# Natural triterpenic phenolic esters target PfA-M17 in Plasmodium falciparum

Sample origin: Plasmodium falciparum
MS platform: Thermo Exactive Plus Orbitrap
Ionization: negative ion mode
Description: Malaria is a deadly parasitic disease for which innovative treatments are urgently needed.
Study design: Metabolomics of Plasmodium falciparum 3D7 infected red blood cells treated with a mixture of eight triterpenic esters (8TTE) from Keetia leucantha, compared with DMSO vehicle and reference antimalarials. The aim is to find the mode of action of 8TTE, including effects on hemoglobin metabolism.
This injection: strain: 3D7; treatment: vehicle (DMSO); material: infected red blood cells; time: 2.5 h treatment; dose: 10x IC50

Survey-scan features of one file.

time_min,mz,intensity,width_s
1.25,320.996,3.2e7,10
1.25,402.999,2.4e7,10
1.25,238.993,1.6e7,10
1.25,485.002,1.6e7,10
1.25,567.005,1.2e7,10
1.25,649.008,7.8e6,10
1.28,236.065,6.0e6,3
1.28,184.058,5.6e6,3
1.29,154.062,1.5e7,3
1.29,186.038,6.5e6,3
1.29,170.043,5.4e6,2
1.30,319.094,2.6e7,2
1.30,131.046,1.3e7,3
1.30,88.040,7.3e6,7
1.30,104.035,7.2e6,4
1.31,145.061,2.7e7,3
1.31,497.171,9.6e6,2
1.31,87.045,6.3e6,2
1.31,392.160,5.6e6,2
1.32,383.160,1.3e7,4
1.32,88.040,6.6e6,2
1.33,237.091,5.2e8,6
1.33,475.189,4.0e7,5
1.33,140.011,1.1e7,4
1.33,118.051,6.0e6,5
1.33,378.110,5.8e6,9
1.34,420.156,9.7e6,7
1.35,145.061,2.2e7,7
1.36,417.154,5.4e7,7
1.36,87.045,6.8e6,5
1.37,239.076,1.0e7,11
1.37,140.011,9.4e6,3
1.37,131.046,6.4e6,6
1.38,179.056,1.7e7,8
1.39,87.045,7.0e6,10
1.43,114.056,1.1e7,3
1.50,141.016,1.6e7,6
1.51,128.071,5.8e6,3
1.52,116.071,1.5e7,3
1.53,128.071,5.9e6,10
1.54,87.045,6.0e6,2
1.56,168.043,6.5e6,20
1.56,87.045,6.1e6,3
1.57,242.079,2.7e7,23
1.57,116.071,1.4e7,5
1.60,116.071,1.4e7,7
1.60,140.011,9.9e6,7
1.64,140.011,8.6e6,5
1.65,141.016,1.7e7,3
1.72,415.182,9.1e6,5
1.73,116.071,7.5e6,8
1.74,87.045,5.9e6,5
1.78,141.016,2.7e7,7
1.78,223.019,7.3e6,21
1.86,141.017,2.5e7,8
1.86,87.045,5.5e6,2
1.88,87.045,5.7e6,4
1.92,148.043,8.6e6,3
1.97,87.045,5.5e6,5
1.99,141.017,2.0e7,5
2.01,148.043,1.2e7,8
2.04,387.117,9.9e6,13
2.08,148.043,8.8e6,4
2.19,141.017,1.5e7,9
2.19,87.045,5.9e6,2
2.22,87.045,5.9e6,2
2.23,87.045,6.0e6,4
2.24,87.045,5.8e6,2
2.27,87.045,5.6e6,2
2.31,141.017,1.5e7,6
2.34,87.045,6.0e6,6
2.37,87.045,5.9e6,2
2.45,141.016,1.0e7,2
2.47,141.017,8.3e6,3
2.47,87.045,5.9e6,6
2.49,130.087,6.9e7,2
2.52,130.087,8.2e7,2
2.53,212.090,5.7e6,24
2.56,130.087,9.0e7,3
2.58,130.087,9.3e7,8
2.60,189.051,1.3e7,7
2.71,130.087,1.1e8,4
2.74,180.066,2.5e7,5
2.76,131.090,7.9e6,9
2.79,130.087,1.2e8,3
2.81,180.066,3.0e7,5
2.82,130.087,1.0e8,3
2.82,146.045,3.2e7,2
2.90,128.035,8.9e6,3
2.94,128.035,1.6e7,5
2.94,243.098,6.1e6,9
2.95,130.087,1.1e7,3
2.96,315.080,7.8e6,26
2.97,146.045,4.1e8,9
3.01,128.035,2.5e7,7
3.03,147.048,3.2e7,5
3.03,87.045,5.6e6,10
3.07,146.045,5.5e8,8
3.10,229.082,4.7e7,11
3.10,147.048,3.4e7,3
3.10,128.035,2.7e7,5
3.10,293.098,1.4e7,14
3.11,87.045,5.6e6,3
3.15,146.045,3.9e8,6
3.15,128.035,2.0e7,3
3.16,146.045,5.1e8,6
3.20,147.048,1.2e7,2
3.27,146.045,1.0e8,3
3.35,146.045,4.1e7,2
3.48,146.045,2.3e7,12
3.58,146.045,7.2e6,7
3.60,132.030,3.8e7,2
3.66,132.030,8.9e7,5
3.72,132.030,1.1e8,6
3.76,132.030,1.1e8,3
3.76,382.172,6.9e6,7
3.82,132.030,1.4e8,5
3.87,132.030,1.5e8,2
3.89,132.030,1.6e8,3
3.90,132.030,1.6e8,4
3.90,287.049,5.6e6,24
3.94,132.030,1.5e8,2
3.98,133.033,6.6e6,11
4.05,132.030,7.8e7,5
4.14,132.030,3.7e7,3
4.16,132.030,2.8e7,2
4.23,132.030,1.5e7,6
4.28,132.030,9.3e6,3
4.30,132.030,8.4e6,3
4.73,87.045,5.5e6,3
4.92,87.045,5.4e6,6
5.15,445.052,2.3e7,21
5.47,241.011,5.9e6,28
5.48,195.050,9.9e6,7
5.63,195.050,2.1e7,8
6.20,164.071,7.5e6,2
6.23,96.969,6.9e6,2
6.26,96.969,1.6e7,4
6.31,164.071,3.8e7,9
6.31,96.969,2.2e7,3
6.32,96.969,2.3e7,2
6.36,96.969,3.5e7,3
6.39,176.935,9.4e6,4
6.41,96.969,6.0e7,2
6.44,96.969,6.9e7,3
6.50,96.969,1.2e8,5
6.53,96.969,1.1e8,3
6.56,96.969,1.4e8,2
6.57,87.045,5.5e6,5
6.58,96.969,1.5e8,2
6.59,194.946,1.1e8,8
6.59,292.923,5.1e7,7
6.59,176.935,2.8e7,11
6.61,96.969,1.6e8,2
6.62,96.969,1.6e8,3
6.63,87.045,5.8e6,4
6.69,96.969,2.0e8,3
6.72,96.969,2.2e8,3
6.75,96.969,2.2e8,2
6.76,96.969,2.5e8,2
6.79,96.969,2.6e8,3
6.81,96.969,2.6e8,2
6.85,87.045,6.7e6,17
6.87,96.969,2.9e8,4
6.90,96.969,3.0e8,2
6.92,176.935,5.6e7,19
6.94,96.968,6.2e6,8
6.98,96.969,3.3e8,8
6.99,87.045,5.8e6,3
7.03,96.969,3.1e8,3
7.06,96.969,3.5e8,3
7.06,194.946,2.7e8,33
7.14,96.969,3.5e8,3
7.16,87.045,7.2e6,3
7.16,96.969,3.5e8,2
7.18,87.045,7.0e6,5
7.20,96.969,3.5e8,3
7.23,96.969,4.6e8,6
7.23,87.045,6.3e6,3
7.24,259.022,2.4e7,14
7.25,356.998,1.2e7,14
7.28,96.969,5.4e8,2
7.30,96.969,7.2e8,3
7.30,87.045,7.4e6,6
7.34,96.969,7.9e8,5
7.35,96.969,8.2e8,5
7.35,194.946,4.0e8,15
7.35,176.935,9.5e7,27
7.35,390.899,4.4e7,39
7.35,488.876,1.3e7,42
7.35,292.923,1.9e8,39
7.35,140.976,6.7e6,7
7.37,96.969,7.8e8,2
7.39,96.969,6.7e8,4
7.41,87.045,7.6e6,4
7.41,140.976,5.9e6,3
7.42,96.969,4.9e8,3
7.43,87.045,6.8e6,3
7.44,245.042,5.5e6,7
7.45,140.976,5.5e6,3
7.47,96.969,1.7e8,3
7.56,259.022,1.3e7,15
7.58,96.969,4.8e7,2
7.60,289.032,1.3e7,7
7.61,87.045,6.1e6,8
7.61,304.114,5.6e6,9
7.62,96.969,4.2e7,7
7.66,229.011,9.6e6,8
7.70,96.969,2.6e7,3
7.70,87.045,6.1e6,8
7.74,96.969,1.6e7,2
7.76,96.969,9.8e6,3
7.80,96.969,6.7e6,5
7.82,171.006,3.7e7,4
7.83,200.097,7.4e6,17
7.88,89.024,3.8e7,3
7.89,89.024,5.4e7,2
7.90,89.024,6.6e7,2
7.91,89.024,8.1e7,2
7.91,184.001,9.1e6,5
7.91,146.045,8.0e6,5
7.92,89.024,8.7e7,2
7.93,89.024,8.7e7,2
7.94,89.024,8.4e7,4
7.95,89.024,7.4e7,2
7.99,89.024,4.0e7,3
8.02,256.160,3.1e7,18
8.12,200.097,8.0e6,5
8.14,87.045,5.7e6,3
8.17,110.985,9.1e6,3
8.17,200.097,8.5e6,19
8.17,89.024,6.5e6,3
8.19,128.035,5.7e7,4
8.20,110.985,1.5e7,6
8.20,144.030,5.8e6,4
8.21,128.035,6.3e7,6
8.21,87.045,6.3e6,6
8.24,87.045,5.7e6,3
8.24,89.024,5.6e6,4
8.29,128.035,6.8e6,4
8.29,87.045,6.5e6,4
8.35,87.045,6.4e6,5
8.36,141.017,7.5e6,4
8.36,89.024,6.3e6,5
8.38,87.045,6.8e6,4
8.38,89.024,6.3e6,3
8.41,141.017,7.5e6,4
8.41,87.045,6.5e6,3
8.42,89.024,6.0e6,22
8.55,141.017,8.5e6,5
8.57,247.093,9.2e6,6
8.58,141.017,9.1e6,3
8.60,141.017,8.5e6,3
8.60,87.045,6.6e6,4
8.60,96.969,5.6e6,4
8.67,307.078,1.6e7,10
8.67,308.071,6.3e6,10
8.68,87.045,7.3e6,4
8.71,306.076,1.4e8,10
8.72,87.045,7.6e6,6
8.82,87.045,7.3e6,4
8.85,141.017,1.7e7,9
8.85,96.969,6.6e6,12
8.91,87.045,8.6e6,8
9.03,141.017,1.6e7,3
9.05,103.040,5.6e6,4
9.08,141.017,1.7e7,19
9.10,103.040,5.6e6,5
9.13,87.045,8.1e6,2
9.18,146.965,1.3e7,3
9.20,124.984,6.7e6,4
9.22,146.965,1.4e7,8
9.22,124.984,8.1e6,3
9.24,124.984,7.9e6,5
9.24,87.045,7.5e6,11
9.34,155.009,7.6e6,5
9.34,87.045,8.0e6,3
9.34,103.040,6.2e6,4
9.36,155.010,6.2e6,4
9.46,87.045,8.1e6,3
9.47,141.017,2.2e7,15
9.47,103.040,8.0e6,8
9.49,87.045,8.7e6,2
9.49,103.040,7.6e6,4
9.58,249.055,9.4e6,6
9.59,141.017,2.1e7,14
9.78,662.100,4.7e7,10
9.78,662.601,6.3e6,9
9.82,141.017,5.6e6,2
9.86,214.181,1.1e7,4
9.96,141.017,1.4e7,8
10.01,141.017,1.5e7,2
10.06,141.017,1.6e7,9
10.07,214.181,4.2e7,11
10.14,323.028,5.0e7,8
10.14,214.181,4.7e7,3
10.17,141.017,1.4e7,4
10.20,296.184,5.7e6,19
10.21,214.181,5.1e7,5
10.21,276.198,5.7e6,19
10.25,339.039,5.8e6,5
10.26,317.057,5.4e7,5
10.27,261.037,8.2e6,2
10.27,259.022,6.9e6,5
10.27,158.025,6.3e6,5
10.28,347.039,1.4e7,6
10.30,362.050,5.6e6,6
10.32,261.037,3.9e7,5
10.34,217.002,1.3e7,7
10.41,217.002,1.3e7,5
10.41,483.184,1.0e7,5
10.52,217.002,9.9e6,4
10.54,141.017,1.0e7,5
10.56,214.181,1.3e7,2
10.63,141.017,9.7e6,5
10.68,141.017,8.7e6,2
10.81,214.181,1.9e7,15
10.92,214.181,2.2e7,9
10.95,117.019,2.9e7,2
11.00,117.019,6.8e7,4
11.02,117.019,4.9e7,4
11.08,214.181,2.4e7,8
11.09,177.076,6.1e6,7
11.18,214.181,2.6e7,7
11.23,214.181,2.9e7,2
11.27,214.181,3.0e7,2
11.27,141.017,7.4e6,4
11.29,177.076,7.0e6,16
11.32,214.181,3.3e7,4
11.36,141.017,6.3e6,3
11.37,214.181,3.1e7,2
11.40,346.055,1.1e7,6
11.40,141.016,6.8e6,4
11.46,169.048,5.9e6,5
11.51,141.017,7.9e6,20
11.55,169.048,1.2e7,6
11.61,169.048,1.3e7,4
11.70,169.048,1.5e7,5
11.76,261.072,5.7e6,6
11.78,197.079,6.3e6,32
11.80,169.048,1.7e7,5
11.83,169.048,1.7e7,5
11.87,233.102,2.5e7,44
11.87,214.181,1.7e7,7
11.87,261.134,1.5e7,38
11.87,247.056,7.2e6,6
11.94,214.181,1.7e7,6
11.98,175.035,9.1e7,3
11.98,132.030,1.7e7,3
12.00,173.082,1.2e7,2
12.01,132.030,2.6e7,5
12.01,351.079,8.3e6,5
12.03,177.076,6.7e6,17
12.06,169.048,1.4e7,9
12.09,173.081,1.4e7,6
12.10,214.181,1.7e7,6
12.11,177.076,7.8e6,5
12.11,141.017,5.4e6,8
12.14,177.076,6.9e6,3
12.15,169.048,1.9e7,10
12.19,214.181,1.7e7,3
12.19,197.079,6.4e6,6
12.20,133.014,8.4e6,4
12.23,247.056,9.1e6,6
12.23,246.170,7.5e6,24
12.27,133.014,2.0e8,2
12.27,115.003,1.4e7,2
12.29,133.014,2.6e8,3
12.30,115.003,1.9e7,3
12.31,115.003,2.0e7,2
12.32,133.014,3.0e8,4
12.32,134.017,1.3e7,5
12.33,115.003,2.2e7,2
12.34,191.092,9.7e6,3
12.34,169.048,9.1e6,4
12.35,133.014,1.8e8,5
12.36,147.029,2.1e7,7
12.36,115.003,1.5e7,3
12.39,528.266,1.0e7,8
12.41,214.181,1.6e7,5
12.44,169.048,1.5e7,21
12.44,246.170,5.9e6,18
12.46,218.139,8.9e6,69
12.50,138.056,9.0e6,5
12.52,214.181,1.8e7,9
12.56,141.017,6.2e6,15
12.58,191.092,6.0e7,15
12.64,141.017,6.4e6,22
12.75,261.072,4.7e7,6
12.76,275.088,9.7e6,5
12.79,231.062,7.9e6,5
12.79,245.077,5.9e6,5
12.84,214.181,1.3e7,9
12.91,145.014,1.4e7,2
12.94,145.014,3.2e7,5
12.99,214.181,1.1e7,3
13.07,611.143,8.1e7,6
13.07,305.068,4.5e7,7
13.13,214.181,1.2e7,6
13.18,169.048,5.6e6,6
